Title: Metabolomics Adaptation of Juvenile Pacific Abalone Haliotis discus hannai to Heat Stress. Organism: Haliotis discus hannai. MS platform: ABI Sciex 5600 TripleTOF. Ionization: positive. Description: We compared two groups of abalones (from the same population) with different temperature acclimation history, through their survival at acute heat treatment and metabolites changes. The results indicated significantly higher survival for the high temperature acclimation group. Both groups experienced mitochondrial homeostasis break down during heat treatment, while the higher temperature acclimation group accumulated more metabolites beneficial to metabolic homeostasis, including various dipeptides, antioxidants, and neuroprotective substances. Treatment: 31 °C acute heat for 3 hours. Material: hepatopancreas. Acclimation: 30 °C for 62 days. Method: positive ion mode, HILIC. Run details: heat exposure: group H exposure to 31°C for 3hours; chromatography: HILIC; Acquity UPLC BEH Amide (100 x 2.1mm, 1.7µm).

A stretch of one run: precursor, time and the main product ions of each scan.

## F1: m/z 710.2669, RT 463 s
x = { 70.0690, 86.1039, 99.0434, 160.0655, 163.0591, 196.0819, 206.0502, 245.0795, 358.1442, 426.1644, 498.2080, 506.9248, 507.7573, 508.1754, 516.2663, 517.2214, 518.1295, 520.1979, 521.2882, 524.6818, 527.2794, 579.7496, 588.1951, 588.3655, 666.2488, 667.2612, 692.2843, 710.2692 };
I = { 156, 156, 156, 156, 311, 311, 156, 156, 311, 156, 156, 156, 133, 156, 133, 133, 133, 311, 133, 133, 133, 156, 156, 156, 156, 156, 156, 1000 };

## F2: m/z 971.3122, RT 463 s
x = { 520.1594, 612.1618, 646.2627, 681.2365, 704.3306, 710.2991, 710.7823, 713.2685, 713.4636, 717.3312, 718.7659, 730.0673, 730.7964, 736.1245, 739.5256, 745.3073, 753.2081, 754.2382, 759.2326, 761.3366, 765.1257, 767.3896, 815.7332, 891.3339, 927.3004, 936.2569, 953.3661, 962.2599 };
I = { 500, 500, 500, 500, 500, 1000, 500, 429, 429, 429, 429, 429, 429, 429, 429, 429, 429, 429, 429, 429, 429, 429, 500, 500, 500, 500, 1000, 500 };

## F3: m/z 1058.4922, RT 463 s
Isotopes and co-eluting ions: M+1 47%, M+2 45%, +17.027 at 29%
x = { 305.1829, 430.2034, 594.2703, 710.3591, 710.6850, 754.2960, 822.3328, 829.7075, 831.3639, 831.8259, 833.0220, 837.2129, 839.9923, 842.2828, 852.9527, 855.4703, 862.2820, 876.3276, 878.2672, 880.2507, 881.4685, 970.9542, 971.0681, 971.2870, 971.4315, 971.8082, 1040.2020, 1049.5094 };
I = { 333, 333, 333, 1000, 333, 666, 286, 286, 286, 286, 286, 286, 286, 286, 286, 286, 286, 286, 286, 286, 286, 333, 333, 666, 666, 333, 333, 333 };

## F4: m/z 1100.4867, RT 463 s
x = { 186.0769, 388.0781, 621.2036, 710.2917, 710.6588, 754.2960, 757.1547, 775.1715, 926.2394, 954.3860, 959.3241, 969.7635, 971.1031, 971.3834, 971.8082, 973.9911, 975.4564, 977.7444, 978.2014, 987.2366, 1008.2674, 1058.2455, 1058.4558, 1058.6890, 1058.8901, 1059.8552, 1083.4265, 1100.4778 };
I = { 44, 44, 89, 44, 44, 44, 44, 89, 44, 44, 38, 38, 38, 44, 44, 38, 38, 38, 38, 38, 44, 44, 221, 44, 44, 44, 44, 1000 };

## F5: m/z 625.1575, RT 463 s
x = { 85.0885, 100.1119, 110.0708, 138.0561, 144.1030, 186.0767, 188.0949, 221.0907, 257.1502, 295.1112, 331.1249, 355.1213, 369.1224, 370.1085, 391.0845, 419.1238, 433.1871, 498.1512, 532.1531, 542.2073, 543.0224, 545.2318, 547.2319, 554.0843, 556.2265, 563.1682, 623.2186, 625.1531 };
I = { 65, 326, 65, 130, 366, 130, 65, 130, 65, 130, 65, 130, 65, 65, 65, 130, 130, 65, 196, 130, 65, 65, 196, 65, 65, 65, 130, 1000 };

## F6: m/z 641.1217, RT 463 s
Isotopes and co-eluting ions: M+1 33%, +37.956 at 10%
x = { 100.1119, 144.1047, 204.0639, 236.0778, 258.1382, 291.0359, 303.0433, 315.0314, 321.0283, 345.0617, 393.0573, 435.0874, 453.0855, 476.0640, 494.2290, 541.3046, 542.2041, 547.2122, 579.2519, 597.3227, 605.2516, 623.0994, 623.2292, 624.1346, 625.1426, 625.2621, 639.2296, 641.1176 };
I = { 121, 121, 121, 121, 121, 605, 121, 121, 121, 121, 242, 242, 1000, 104, 121, 121, 121, 242, 121, 242, 121, 363, 121, 121, 605, 242, 121, 603 };

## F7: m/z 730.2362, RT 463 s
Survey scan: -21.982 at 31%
x = { 70.0689, 145.0594, 146.0937, 184.0713, 380.1433, 388.1083, 437.1622, 472.1993, 535.1007, 543.2026, 548.1692, 549.3082, 550.1682, 551.7283, 555.2725, 566.2003, 620.2508, 663.7914, 664.1680, 664.3672, 687.2498, 701.3163, 708.3076, 713.2417, 713.4406, 727.9458, 728.3629, 730.2262 };
I = { 8, 8, 7, 8, 8, 8, 8, 8, 16, 8, 8, 7, 7, 7, 16, 16, 8, 8, 33, 16, 8, 8, 8, 8, 8, 8, 8, 1000 };

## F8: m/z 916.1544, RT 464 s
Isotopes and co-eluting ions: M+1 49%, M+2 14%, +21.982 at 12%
x = { 81.0441, 112.0567, 161.0643, 163.0536, 188.0930, 192.0724, 204.0880, 205.0890, 289.0949, 290.0491, 305.0746, 323.0634, 325.1202, 341.1002, 385.0718, 483.0433, 485.1581, 487.1442, 580.9950, 594.0679, 609.1021, 627.0906, 707.1338, 710.2238, 738.1385, 787.0791, 844.4288, 844.9025 };
I = { 122, 122, 244, 122, 122, 122, 244, 122, 122, 122, 487, 122, 365, 122, 244, 244, 122, 122, 122, 122, 122, 1000, 244, 122, 365, 365, 365, 244 };

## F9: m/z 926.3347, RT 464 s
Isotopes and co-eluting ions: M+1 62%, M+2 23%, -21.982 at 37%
x = { 204.0860, 229.1191, 232.0724, 366.1209, 405.0662, 460.1873, 461.1706, 462.1912, 483.0309, 627.1117, 688.2595, 709.2654, 744.7352, 778.1787, 812.3287, 815.1267, 815.3273, 843.7143, 843.8694, 844.0327, 844.3635, 853.2969, 857.3080, 865.2551, 873.3220, 882.3234, 916.1603, 916.3049 };
I = { 500, 500, 250, 250, 250, 500, 250, 500, 250, 250, 250, 1000, 250, 250, 500, 250, 250, 250, 250, 250, 250, 250, 250, 250, 250, 250, 750, 500 };

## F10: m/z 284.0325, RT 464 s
x = { 57.0372, 59.0531, 60.0835, 72.0901, 73.0358, 77.0465, 78.9915, 86.1052, 97.1118, 101.0605, 111.0490, 129.0604, 136.0705, 138.0595, 140.0397, 149.0744, 152.0644, 155.1173, 156.0796, 161.0376, 192.9812, 206.0481, 210.1205, 224.9606, 239.1843, 266.0643, 267.1451, 268.0347 };
I = { 286, 286, 286, 286, 667, 286, 286, 333, 333, 333, 1000, 333, 333, 667, 333, 333, 333, 333, 333, 333, 333, 667, 333, 333, 1000, 333, 667, 667 };

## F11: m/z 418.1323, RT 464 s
x = { 70.0654, 98.0321, 114.0950, 127.0314, 129.0987, 130.1002, 132.0630, 178.0641, 184.0752, 198.1079, 200.0908, 202.0655, 206.0542, 210.1552, 211.1546, 212.1461, 228.1694, 229.1319, 242.1666, 245.2070, 271.1056, 302.1243, 329.1896, 337.2003, 338.2049, 355.2168, 373.2378, 418.1320 };
I = { 500, 250, 1000, 500, 250, 250, 250, 250, 500, 250, 250, 250, 250, 750, 500, 250, 250, 250, 250, 250, 250, 500, 500, 500, 250, 750, 750, 750 };

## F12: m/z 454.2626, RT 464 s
x = { 84.0843, 86.0635, 100.1162, 101.0619, 114.0590, 128.0630, 130.0505, 167.0797, 184.0733, 202.0515, 209.1663, 210.1674, 211.1505, 226.1890, 227.1982, 228.1651, 229.1596, 245.1542, 271.1426, 284.1040, 306.0672, 308.1654, 309.2567, 319.2232, 327.2827, 336.2256, 337.2313, 436.3342 };
I = { 42, 21, 42, 63, 21, 21, 21, 21, 21, 21, 106, 84, 63, 42, 63, 21, 21, 21, 21, 21, 21, 63, 21, 21, 106, 42, 84, 1000 };

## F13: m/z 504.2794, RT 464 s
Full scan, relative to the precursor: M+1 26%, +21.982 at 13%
x = { 70.0666, 89.0615, 97.0301, 98.0613, 113.0228, 126.0576, 141.0209, 159.0324, 163.0626, 175.0932, 182.1300, 184.0733, 195.1109, 210.1694, 213.1235, 226.1911, 227.1664, 235.0426, 245.0904, 246.1211, 310.1718, 315.0240, 337.2235, 358.1308, 407.2272, 436.3488, 454.3459, 504.2768 };
I = { 194, 48, 97, 194, 97, 288, 97, 48, 97, 48, 48, 48, 303, 48, 325, 97, 48, 48, 48, 48, 963, 97, 97, 97, 596, 194, 1000, 720 };

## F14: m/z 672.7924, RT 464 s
x = { 170.0866, 195.1188, 204.0760, 213.1338, 246.1277, 259.0807, 310.1718, 366.1345, 383.1715, 405.1456, 407.2301, 481.1120, 482.2192, 492.5905, 493.0646, 493.2269, 500.0791, 504.0875, 504.2831, 510.7539, 511.1987, 511.9742, 544.1038, 611.3032, 629.1758, 645.6518, 655.2028, 656.2355 };
I = { 250, 250, 250, 250, 250, 250, 1000, 250, 250, 500, 1000, 214, 214, 214, 214, 214, 214, 214, 1000, 214, 214, 214, 250, 250, 250, 250, 500, 250 };

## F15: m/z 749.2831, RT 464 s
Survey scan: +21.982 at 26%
x = { 184.0771, 204.0881, 212.1092, 231.1252, 244.0883, 305.1533, 366.1372, 369.1388, 433.1844, 509.1165, 541.1708, 550.2376, 572.2118, 605.3141, 605.9711, 606.2514, 608.8492, 610.0114, 614.9602, 637.0112, 728.2987, 731.2218, 742.4019, 745.7444, 746.1897, 746.3740, 746.6120, 749.2753 };
I = { 963, 84, 42, 42, 42, 42, 84, 168, 42, 42, 42, 42, 84, 36, 36, 36, 36, 36, 42, 36, 42, 42, 42, 42, 126, 84, 42, 1000 };

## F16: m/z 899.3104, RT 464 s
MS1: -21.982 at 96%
x = { 184.0752, 369.1361, 406.1815, 427.1425, 465.1901, 528.1573, 618.2473, 619.2540, 625.2377, 662.2792, 676.2572, 716.5560, 737.2877, 746.2511, 746.3778, 746.7157, 748.8253, 749.0676, 749.2907, 749.8255, 753.2078, 754.3074, 759.2634, 776.3533, 839.0393, 855.1743, 882.3321, 896.5688 };
I = { 667, 333, 333, 333, 333, 333, 1000, 333, 333, 667, 333, 286, 333, 333, 1000, 667, 333, 333, 1000, 333, 333, 333, 333, 333, 333, 333, 333, 333 };

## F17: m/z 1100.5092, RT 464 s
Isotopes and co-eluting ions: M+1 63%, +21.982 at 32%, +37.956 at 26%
x = { 116.0759, 129.1562, 143.0675, 161.0786, 163.0572, 188.0989, 204.0821, 487.1941, 625.2553, 695.3638, 746.3740, 746.6542, 754.2881, 776.3259, 785.3300, 826.3349, 874.3110, 898.9309, 899.1373, 899.4070, 899.7316, 899.8834, 900.0309, 954.4075, 987.8457, 1008.2761, 1083.3568, 1100.4962 };
I = { 57, 57, 57, 57, 57, 57, 67, 67, 67, 67, 67, 67, 67, 67, 134, 67, 67, 67, 67, 333, 67, 134, 67, 67, 67, 67, 67, 1000 };

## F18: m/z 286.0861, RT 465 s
x = { 70.0677, 83.0873, 84.0855, 85.0729, 86.1025, 88.1118, 96.0897, 100.0810, 107.0866, 110.0767, 111.0474, 130.0921, 142.1327, 171.1658, 184.9704, 198.1513, 199.1535, 206.1186, 209.0097, 210.1510, 221.8519, 222.0801, 222.2833, 222.8829, 223.1075, 224.7898, 229.7576, 286.0874 };
I = { 333, 333, 667, 333, 667, 333, 333, 667, 333, 333, 667, 667, 333, 333, 333, 333, 333, 333, 1000, 667, 333, 333, 333, 333, 333, 333, 667, 667 };

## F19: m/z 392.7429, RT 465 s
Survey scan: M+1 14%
x = { 44.0560, 46.0680, 70.0313, 71.0854, 72.0829, 86.0621, 97.0300, 114.0619, 150.0281, 167.0833, 209.0097, 211.1177, 234.0375, 249.1594, 250.0941, 255.1351, 264.1354, 265.1230, 274.1613, 279.1585, 280.1738, 286.1255, 303.1558, 342.2144, 357.2350, 367.2107, 375.1377, 392.7481 };
I = { 333, 333, 286, 286, 667, 1000, 333, 333, 333, 667, 667, 333, 333, 667, 333, 333, 286, 286, 286, 286, 286, 333, 333, 333, 333, 333, 333, 333 };

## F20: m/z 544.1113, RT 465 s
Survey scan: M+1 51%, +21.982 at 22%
x = { 113.0242, 115.0064, 126.0528, 144.1030, 159.0340, 175.0280, 201.0380, 219.0560, 249.1505, 307.6942, 333.0532, 334.2186, 350.1628, 353.1591, 354.2373, 355.2802, 357.0863, 357.2270, 358.2290, 359.2404, 360.0399, 364.6918, 393.2356, 413.1697, 481.2967, 499.3406, 509.2875, 526.2212 };
I = { 1000, 1000, 500, 1000, 500, 1000, 1000, 500, 500, 500, 500, 500, 429, 429, 429, 429, 429, 1000, 429, 429, 500, 429, 1000, 500, 1000, 500, 500, 500 };

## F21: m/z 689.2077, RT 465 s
x = { 70.0701, 129.1003, 138.0594, 144.0676, 168.0729, 169.0672, 186.0806, 188.0930, 204.0900, 205.0890, 213.1132, 297.0238, 333.0378, 359.0753, 387.0044, 387.9948, 391.1428, 433.0730, 455.6826, 459.1569, 464.3053, 478.0651, 544.1068, 544.2904, 639.2935, 671.1577, 672.2212, 689.2109 };
I = { 65, 65, 65, 65, 65, 130, 65, 130, 259, 259, 65, 65, 65, 130, 65, 65, 65, 65, 56, 56, 56, 65, 65, 65, 65, 65, 65, 1000 };

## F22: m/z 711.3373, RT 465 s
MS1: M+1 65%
x = { 168.0692, 170.0792, 184.0656, 204.0900, 205.0849, 217.1053, 218.0941, 257.1119, 267.1771, 275.1324, 305.1851, 328.1169, 337.2053, 369.1143, 371.1284, 389.1526, 407.1618, 408.9786, 409.9767, 410.9760, 468.2257, 489.9210, 506.9561, 507.9691, 509.1860, 521.1723, 689.2036, 689.3216 };
I = { 200, 200, 200, 200, 400, 200, 200, 200, 200, 400, 400, 200, 200, 200, 200, 200, 800, 400, 200, 200, 200, 200, 400, 600, 200, 200, 1000, 400 };

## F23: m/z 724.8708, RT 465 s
x = { 130.0889, 169.1020, 187.0691, 189.0907, 204.0900, 221.0907, 222.0990, 281.1390, 285.0924, 316.1198, 330.1667, 384.1540, 407.1732, 410.1588, 468.2774, 473.1739, 491.1908, 498.1920, 528.1829, 546.2067, 575.2577, 581.7336, 596.2859, 671.7367, 679.5095, 681.1956, 689.3511, 711.2652 };
I = { 333, 333, 333, 333, 667, 333, 1000, 333, 333, 333, 333, 667, 333, 333, 333, 333, 333, 333, 667, 667, 333, 333, 333, 333, 333, 333, 333, 667 };

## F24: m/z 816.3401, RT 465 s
x = { 146.0851, 186.0748, 235.1029, 268.1335, 316.1548, 386.1424, 404.1306, 487.1845, 488.1838, 522.2155, 591.2659, 600.3591, 611.2577, 619.9218, 621.2065, 677.2292, 724.2689, 724.6357, 724.8703, 725.2373, 725.3774, 733.2368, 736.2498, 772.3409, 781.2236, 798.2241, 807.3658, 807.7971 };
I = { 75, 75, 75, 75, 75, 75, 75, 75, 75, 75, 64, 64, 64, 64, 75, 75, 75, 75, 1000, 149, 298, 75, 75, 75, 75, 75, 75, 75 };

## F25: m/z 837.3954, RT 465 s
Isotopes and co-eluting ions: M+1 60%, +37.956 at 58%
x = { 70.0666, 147.0787, 158.0838, 168.0692, 184.0751, 188.0872, 189.0965, 201.1276, 204.0920, 350.1234, 487.2062, 490.6864, 677.2110, 691.2526, 711.9999, 724.8060, 724.9952, 727.7334, 763.2294, 766.3033, 773.2628, 806.8508, 815.3192, 815.9131, 816.0898, 816.3066, 819.3246, 828.3353 };
I = { 1000, 500, 500, 1000, 1000, 429, 429, 429, 500, 500, 500, 500, 500, 500, 500, 500, 500, 429, 500, 500, 500, 500, 500, 500, 500, 1000, 500, 500 };

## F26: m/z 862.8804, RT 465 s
x = { 86.1052, 204.0940, 242.0659, 287.1271, 305.1384, 309.1157, 319.1502, 474.1832, 541.1542, 668.3029, 689.3032, 700.0032, 716.7738, 743.8342, 802.3545, 806.2361, 810.3632, 815.7968, 816.4070, 816.7804, 819.2643, 824.3563, 828.3353, 830.9420, 836.8707, 837.1268, 837.3586, 837.8914 };
I = { 333, 667, 333, 286, 667, 333, 333, 333, 333, 333, 333, 333, 333, 333, 333, 333, 333, 333, 333, 333, 333, 333, 333, 333, 333, 333, 1000, 333 };

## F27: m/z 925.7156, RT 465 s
x = { 212.1050, 229.1169, 232.0938, 323.1468, 380.1652, 460.1812, 552.1871, 618.2155, 689.2626, 691.2415, 691.6849, 710.9579, 734.2912, 737.2911, 791.0027, 792.1848, 811.3076, 837.0048, 837.7205, 862.4589, 862.6859, 862.8798, 863.1110, 863.2844, 863.3876, 881.4094, 908.2786, 919.3275 };
I = { 500, 1000, 500, 500, 500, 1000, 500, 1000, 500, 500, 429, 500, 429, 429, 500, 500, 500, 500, 500, 500, 500, 1000, 500, 500, 1000, 500, 500, 500 };

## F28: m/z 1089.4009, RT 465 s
x = { 229.1233, 245.1233, 366.1397, 679.1835, 816.0416, 837.6921, 839.3768, 843.9183, 844.3674, 853.7156, 859.3253, 862.0999, 862.7725, 863.0408, 865.3377, 905.8958, 916.8196, 919.3275, 925.4947, 925.7170, 925.9479, 926.3242, 996.4323, 1002.4608, 1071.2489, 1072.4128, 1086.1935, 1089.3915 };
I = { 402, 201, 201, 201, 201, 172, 172, 172, 172, 172, 172, 172, 201, 172, 172, 201, 201, 201, 201, 402, 201, 402, 201, 201, 201, 402, 402, 1000 };

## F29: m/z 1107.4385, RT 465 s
x = { 746.2661, 843.3387, 861.3037, 862.7395, 917.8581, 923.9392, 924.7039, 925.4135, 925.7127, 926.1489, 926.4055, 932.4246, 932.9439, 933.2701, 935.4566, 944.3617, 946.4486, 953.4348, 974.3807, 1027.3694, 1063.3754, 1089.0066, 1089.3033, 1089.4750, 1089.9156, 1090.0409, 1090.2125, 1090.3843 };
I = { 666, 333, 333, 333, 286, 286, 286, 333, 333, 286, 286, 286, 286, 286, 286, 286, 286, 286, 1000, 333, 333, 333, 666, 666, 333, 333, 333, 333 };

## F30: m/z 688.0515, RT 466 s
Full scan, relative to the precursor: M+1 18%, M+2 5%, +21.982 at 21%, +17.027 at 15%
x = { 70.0666, 96.0457, 126.0624, 130.1034, 138.0645, 144.0694, 168.0675, 170.0830, 180.0781, 186.0749, 204.0841, 231.0932, 245.1125, 385.1410, 386.9937, 415.1862, 431.0666, 433.0645, 466.9498, 468.2656, 472.2241, 480.7947, 484.9789, 485.1987, 503.2802, 644.3172, 670.2011, 671.0891 };
I = { 47, 47, 47, 94, 141, 94, 188, 94, 47, 490, 1000, 47, 141, 47, 47, 47, 47, 47, 47, 40, 40, 40, 47, 47, 47, 47, 47, 47 };

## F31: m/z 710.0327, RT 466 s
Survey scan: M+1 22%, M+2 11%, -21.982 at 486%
x = { 70.0690, 138.0595, 144.0694, 184.0733, 186.0845, 188.0931, 200.0471, 201.1178, 202.1155, 204.0982, 206.0603, 221.0700, 346.1539, 408.9675, 436.1611, 466.9650, 469.2118, 488.9451, 506.9470, 612.0053, 666.3177, 670.2702, 687.8508, 688.1235, 688.2747, 690.5217, 692.1401, 693.3865 };
I = { 109, 109, 94, 109, 219, 109, 109, 219, 109, 328, 109, 109, 109, 438, 109, 109, 109, 109, 1000, 109, 109, 109, 109, 109, 109, 109, 109, 109 };

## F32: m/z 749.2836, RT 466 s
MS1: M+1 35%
x = { 86.0987, 184.0791, 188.0951, 222.0908, 369.1416, 384.1323, 506.9565, 509.0818, 572.2422, 593.8251, 610.0080, 612.1757, 614.1243, 616.7703, 622.3143, 623.2471, 625.7440, 627.3690, 628.2916, 629.0491, 630.2551, 689.1118, 709.7936, 709.9359, 710.2804, 713.0658, 714.1131, 715.0823 };
I = { 91, 1000, 181, 91, 454, 91, 91, 91, 181, 78, 78, 78, 78, 78, 78, 78, 78, 78, 78, 91, 78, 91, 91, 91, 91, 91, 91, 91 };

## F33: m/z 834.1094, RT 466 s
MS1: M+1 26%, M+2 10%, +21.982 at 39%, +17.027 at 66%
x = { 72.0794, 75.0466, 86.1000, 126.0545, 128.0725, 138.0562, 144.0660, 160.0975, 168.0639, 184.0619, 186.0807, 204.0882, 221.0825, 248.1226, 303.1585, 334.1520, 350.1394, 355.0077, 356.0649, 357.0255, 360.0935, 387.0020, 450.1115, 484.9635, 503.1100, 774.7099, 774.8663, 775.3710 };
I = { 29, 29, 29, 29, 29, 88, 59, 29, 117, 29, 117, 1000, 59, 29, 59, 29, 358, 29, 59, 29, 29, 59, 29, 29, 59, 59, 147, 88 };

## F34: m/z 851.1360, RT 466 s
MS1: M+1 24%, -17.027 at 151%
x = { 138.0661, 144.0694, 147.0703, 168.0730, 186.0788, 188.1066, 202.0616, 204.0861, 314.1169, 349.0621, 349.7819, 350.1447, 376.1348, 386.9909, 484.9727, 486.1371, 570.2337, 688.0609, 725.2833, 749.0294, 758.6674, 774.6943, 774.8703, 799.3923, 807.2585, 811.3322, 833.9429, 834.4340 };
I = { 28, 28, 28, 84, 140, 28, 28, 1000, 28, 28, 28, 507, 28, 56, 56, 28, 28, 84, 28, 28, 28, 28, 56, 56, 28, 28, 56, 56 };

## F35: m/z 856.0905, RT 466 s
x = { 125.0750, 204.0922, 228.1418, 316.1475, 350.1447, 372.1364, 484.9542, 488.9420, 506.9565, 544.2646, 545.2584, 581.2630, 581.7883, 600.2288, 618.2510, 619.2507, 620.2337, 653.0142, 692.0218, 710.0258, 732.3129, 732.8112, 733.3020, 846.3415, 850.8116, 851.1109, 851.3077, 851.4307 };
I = { 100, 200, 50, 150, 200, 100, 50, 100, 1000, 150, 50, 50, 50, 50, 250, 150, 50, 50, 50, 315, 100, 250, 200, 100, 150, 100, 150, 100 };

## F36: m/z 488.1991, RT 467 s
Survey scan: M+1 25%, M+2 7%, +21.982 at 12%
x = { 70.0653, 86.1012, 98.0612, 104.1104, 107.0763, 118.0874, 120.0717, 125.0041, 138.0593, 168.0673, 184.0750, 210.1508, 213.0125, 226.0851, 227.1831, 228.0566, 229.1040, 233.1889, 234.0373, 244.1999, 256.0920, 286.1062, 333.1248, 351.1309, 353.1535, 367.2238, 369.1383, 488.1958 };
I = { 31, 126, 31, 817, 31, 31, 31, 31, 31, 63, 1000, 31, 31, 646, 31, 31, 31, 31, 31, 31, 31, 387, 94, 227, 63, 63, 711, 292 };

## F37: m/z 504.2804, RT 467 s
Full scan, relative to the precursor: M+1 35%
x = { 70.0688, 97.0300, 104.1104, 110.0530, 113.0226, 116.0712, 126.0559, 127.0391, 130.1080, 133.0903, 141.0224, 145.0508, 167.1231, 184.0807, 195.1185, 196.0953, 202.0612, 213.1232, 226.0915, 227.0645, 243.0287, 245.1121, 310.1738, 315.0286, 369.1356, 407.2267, 488.2113, 504.2730 };
I = { 105, 26, 105, 26, 26, 105, 105, 26, 26, 26, 26, 52, 26, 52, 131, 52, 26, 387, 52, 26, 26, 52, 1000, 52, 105, 452, 52, 566 };

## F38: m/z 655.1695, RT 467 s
x = { 86.1051, 110.0721, 156.0794, 195.1126, 200.0567, 211.0134, 213.1212, 218.1043, 231.0330, 235.0208, 241.0741, 245.0835, 275.1136, 298.1168, 310.1862, 343.2053, 356.2182, 407.2409, 419.0371, 451.0772, 457.1593, 479.1346, 481.2347, 504.2698, 504.6865, 526.1176, 580.1209, 611.2328 };
I = { 333, 333, 333, 333, 333, 333, 666, 666, 333, 333, 333, 333, 333, 333, 1000, 333, 333, 333, 333, 333, 333, 333, 333, 1000, 333, 666, 1000, 666 };

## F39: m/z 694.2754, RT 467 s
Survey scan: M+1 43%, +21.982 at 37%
x = { 85.0366, 87.0439, 126.0527, 127.0455, 141.0157, 144.0675, 162.0770, 163.0606, 173.0443, 177.0789, 188.0871, 202.0632, 204.0838, 229.0764, 277.1077, 288.1063, 319.1073, 320.1197, 321.0885, 324.1349, 338.1501, 339.0836, 349.0721, 356.1704, 500.1916, 518.1638, 526.1240, 694.2701 };
I = { 35, 69, 35, 35, 35, 35, 138, 173, 1000, 35, 35, 35, 35, 35, 69, 35, 35, 35, 104, 104, 35, 104, 35, 35, 218, 69, 69, 172 };

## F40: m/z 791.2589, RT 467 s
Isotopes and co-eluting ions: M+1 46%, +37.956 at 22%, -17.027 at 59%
x = { 70.0641, 131.0587, 141.0140, 144.0607, 162.0841, 173.0554, 270.0627, 288.0682, 311.1423, 324.1324, 327.1628, 432.1257, 448.7463, 450.1197, 455.1873, 518.1926, 561.2051, 562.7609, 579.0620, 594.1461, 612.1747, 662.7919, 676.2234, 694.2368, 694.3886, 739.3409, 774.2512, 791.2510 };
I = { 37, 37, 37, 37, 37, 37, 187, 37, 37, 37, 37, 112, 37, 1000, 37, 37, 37, 37, 32, 37, 187, 75, 75, 37, 37, 37, 37, 112 };

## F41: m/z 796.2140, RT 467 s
x = { 86.0986, 126.0606, 174.0736, 184.0693, 188.0871, 204.0858, 206.0559, 270.0650, 319.1198, 335.1438, 389.2022, 432.0702, 450.1287, 509.1412, 527.1431, 616.1169, 629.1715, 634.1620, 641.3376, 645.2832, 653.1891, 694.3146, 706.6848, 760.1571, 760.7888, 774.1769, 778.1859, 791.3380 };
I = { 333, 333, 333, 333, 333, 333, 333, 333, 333, 667, 333, 333, 1000, 333, 667, 333, 667, 333, 333, 333, 333, 333, 333, 667, 333, 333, 667, 667 };

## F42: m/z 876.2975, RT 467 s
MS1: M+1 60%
x = { 204.0818, 205.0707, 231.1227, 320.1524, 415.0882, 419.1234, 465.1077, 612.2617, 694.2812, 708.8007, 737.2982, 771.1847, 779.8214, 788.2852, 791.0613, 791.3340, 791.6899, 823.8312, 824.0410, 824.2588, 824.3718, 824.6986, 832.2218, 838.2975, 854.3268, 867.3720, 870.8063, 873.5994 };
I = { 333, 333, 333, 667, 333, 333, 667, 333, 333, 333, 333, 333, 333, 333, 667, 333, 333, 333, 333, 1000, 667, 667, 333, 333, 333, 333, 333, 333 };

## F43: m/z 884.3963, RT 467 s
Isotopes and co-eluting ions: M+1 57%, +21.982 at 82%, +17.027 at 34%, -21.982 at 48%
x = { 86.0973, 170.0754, 173.0794, 184.0674, 191.0959, 193.0688, 204.0878, 213.1273, 222.0883, 232.1108, 391.1147, 443.1614, 456.2193, 466.1478, 486.2076, 572.1505, 594.3174, 596.2545, 640.2811, 643.2465, 663.2659, 672.2935, 684.2941, 734.2715, 786.3531, 791.3459, 876.2846, 876.4136 };
I = { 368, 184, 184, 184, 368, 184, 368, 184, 184, 184, 184, 184, 184, 184, 368, 184, 184, 184, 184, 184, 368, 184, 184, 368, 184, 184, 1000, 368 };

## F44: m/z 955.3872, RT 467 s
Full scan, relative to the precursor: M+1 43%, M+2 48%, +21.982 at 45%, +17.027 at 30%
x = { 111.0459, 168.0618, 184.0750, 204.0959, 232.1129, 310.1070, 472.1775, 490.1943, 533.2587, 612.1573, 634.3814, 707.2901, 707.7760, 710.0247, 774.2159, 775.2329, 796.2435, 822.1501, 825.3121, 826.8227, 856.3077, 876.0267, 876.4094, 883.9012, 884.1059, 884.3483, 884.7077, 937.3479 };
I = { 250, 250, 250, 250, 250, 250, 500, 250, 250, 250, 250, 500, 250, 250, 250, 500, 250, 250, 1000, 250, 250, 250, 250, 250, 250, 500, 500, 500 };

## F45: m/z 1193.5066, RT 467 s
x = { 130.0872, 825.3202, 884.0140, 907.1813, 924.3785, 937.1672, 938.6304, 940.6378, 942.4790, 943.3162, 943.9507, 944.8705, 949.7277, 950.0265, 954.9402, 955.0923, 955.3616, 955.7699, 955.9697, 956.1305, 956.6564, 956.8824, 968.1172, 1096.2938, 1106.4044, 1149.4061, 1175.4456, 1193.4995 };
I = { 295, 147, 147, 126, 126, 126, 126, 126, 126, 126, 126, 126, 126, 126, 295, 147, 733, 147, 126, 126, 126, 126, 126, 147, 147, 147, 147, 1000 };

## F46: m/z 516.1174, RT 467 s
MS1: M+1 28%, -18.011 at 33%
x = { 69.0340, 86.0999, 97.0313, 113.0256, 129.0235, 141.0207, 143.0320, 147.0343, 159.0357, 175.0149, 175.1171, 177.0359, 178.1051, 184.0731, 185.0811, 186.0382, 187.0228, 195.0243, 201.0518, 205.0365, 207.0273, 211.0216, 215.0169, 287.0340, 299.0371, 305.0474, 471.3046, 489.2085 };
I = { 93, 186, 186, 956, 279, 1000, 93, 279, 373, 93, 186, 186, 93, 93, 93, 93, 279, 186, 93, 186, 186, 93, 186, 186, 279, 466, 186, 186 };

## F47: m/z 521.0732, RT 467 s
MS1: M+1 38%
x = { 70.0677, 79.0213, 120.0655, 130.0936, 139.1181, 141.0157, 142.0840, 159.0286, 187.0286, 206.0438, 241.0283, 269.1444, 357.0435, 375.1945, 376.0497, 377.1405, 377.2524, 382.0825, 405.0743, 416.2027, 461.0525, 472.1256, 476.2506, 477.2570, 503.0620, 503.2227, 516.1505, 516.2814 };
I = { 500, 429, 500, 429, 429, 500, 500, 500, 500, 500, 500, 500, 1000, 429, 429, 429, 429, 429, 500, 500, 500, 500, 500, 1000, 500, 500, 500, 500 };

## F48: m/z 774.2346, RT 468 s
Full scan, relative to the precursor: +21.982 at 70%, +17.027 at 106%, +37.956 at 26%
x = { 170.0534, 173.0461, 204.0858, 252.0534, 270.0650, 275.1112, 288.0682, 305.0277, 339.0345, 362.0369, 370.1136, 380.0663, 387.1451, 412.1617, 432.1052, 450.1197, 455.0884, 506.1966, 509.1032, 511.0804, 566.3770, 584.1183, 584.2338, 584.3696, 651.1041, 694.2775, 700.8356, 702.1979 };
I = { 250, 500, 250, 250, 750, 250, 500, 250, 250, 250, 250, 250, 250, 250, 250, 1000, 250, 250, 250, 250, 250, 500, 250, 750, 250, 250, 250, 250 };

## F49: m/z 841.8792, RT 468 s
x = { 136.0768, 184.0731, 234.1147, 319.1475, 325.1173, 339.0966, 387.1755, 515.2347, 537.2120, 638.2665, 639.3782, 648.7433, 676.8521, 680.1538, 685.4341, 690.2806, 692.8601, 695.2220, 696.3303, 765.3771, 773.8602, 774.0126, 774.2746, 774.3841, 774.8260, 780.0451, 824.3233, 841.8818 };
I = { 500, 500, 500, 500, 1000, 1000, 500, 500, 500, 428, 428, 428, 428, 428, 428, 428, 428, 428, 428, 500, 1000, 1000, 1000, 1000, 1000, 500, 500, 1000 };

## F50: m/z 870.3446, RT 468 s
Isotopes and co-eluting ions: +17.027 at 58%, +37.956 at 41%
x = { 120.0778, 188.0948, 204.0858, 272.1683, 279.1090, 284.0609, 316.1420, 479.1838, 632.2807, 668.1462, 671.2409, 683.7538, 710.7700, 728.3319, 774.3372, 774.6266, 790.2987, 808.2718, 818.9941, 824.3516, 826.5601, 830.7590, 841.7513, 841.8940, 842.2366, 842.3875, 852.3605, 870.3503 };
I = { 74, 74, 148, 74, 74, 74, 148, 74, 370, 74, 74, 74, 74, 74, 74, 74, 74, 148, 74, 74, 74, 74, 148, 148, 74, 148, 148, 1000 };

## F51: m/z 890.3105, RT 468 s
x = { 218.1002, 305.1333, 306.1233, 446.1721, 447.1581, 465.1622, 595.3147, 632.2595, 663.2515, 737.7103, 741.6009, 744.1594, 762.7746, 769.2776, 777.8566, 781.0344, 827.5421, 830.3013, 841.3110, 841.7269, 842.1102, 842.3059, 852.3030, 855.3745, 869.8197, 870.0767, 870.3295, 870.8022 };
I = { 372, 372, 186, 372, 186, 186, 186, 186, 743, 159, 159, 186, 186, 159, 159, 159, 186, 186, 186, 372, 186, 186, 186, 186, 186, 372, 1000, 186 };
